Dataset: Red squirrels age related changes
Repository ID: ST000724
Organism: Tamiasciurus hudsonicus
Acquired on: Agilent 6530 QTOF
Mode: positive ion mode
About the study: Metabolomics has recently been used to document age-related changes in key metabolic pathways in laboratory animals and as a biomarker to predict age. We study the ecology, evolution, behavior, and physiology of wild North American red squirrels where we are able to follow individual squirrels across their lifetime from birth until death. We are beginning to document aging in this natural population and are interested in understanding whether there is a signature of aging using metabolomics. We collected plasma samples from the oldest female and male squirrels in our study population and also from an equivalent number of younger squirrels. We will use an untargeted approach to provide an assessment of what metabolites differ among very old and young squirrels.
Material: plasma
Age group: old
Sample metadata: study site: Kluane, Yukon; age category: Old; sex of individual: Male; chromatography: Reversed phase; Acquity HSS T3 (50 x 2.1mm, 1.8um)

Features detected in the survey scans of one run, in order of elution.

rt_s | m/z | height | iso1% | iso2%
75 | 72.081 | 6.6e3 | 6 | -
76 | 148.096 | 7.5e3 | - | -
77 | 116.071 | 3.4e3 | - | -
77 | 88.042 | 1.5e4 | - | -
77 | 145.097 | 6.9e3 | - | -
78 | 125.021 | 1.3e4 | - | -
78 | 167.078 | 9.8e3 | 11 | -
78 | 204.129 | 6.5e3 | 13 | -
78 | 132.075 | 6.5e3 | - | -
78 | 147.003 | 5.1e3 | - | -
78 | 197.985 | 4.3e3 | 16 | -
78 | 230.097 | 2.9e3 | - | -
79 | 175.117 | 3.6e3 | - | -
80 | 119.049 | 5.3e3 | - | -
80 | 472.143 | 3.2e3 | 23 | -
80 | 123.045 | 9.1e3 | 11 | -
81 | 141.959 | 8.9e3 | - | -
81 | 450.162 | 6.3e3 | 31 | -
81 | 125.986 | 6.1e3 | - | -
81 | 229.155 | 1.2e4 | 18 | -
81 | 188.128 | 4.0e3 | - | -
82 | 233.010 | 7.1e3 | - | -
82 | 575.127 | 7.0e3 | 32 | 15
83 | 267.059 | 9.1e3 | 15 | -
83 | 245.078 | 7.1e3 | 15 | -
83 | 221.093 | 3.7e3 | - | -
83 | 113.035 | 1.4e4 | - | -
83 | 276.102 | 6.7e3 | - | -
84 | 613.159 | 5.9e3 | 27 | 16
84 | 307.584 | 5.6e3 | - | -
85 | 287.651 | 8.5e3 | 29 | -
85 | 278.647 | 6.5e3 | 32 | -
85 | 574.294 | 5.0e3 | 37 | -
85 | 298.084 | 3.6e3 | - | -
85 | 149.019 | 3.1e3 | - | -
86 | 127.037 | 8.3e3 | - | -
86 | 241.155 | 3.6e3 | - | -
88 | 408.150 | 4.3e3 | 26 | -
90 | 69.070 | 8.4e3 | 9 | -
90 | 147.077 | 7.0e3 | - | -
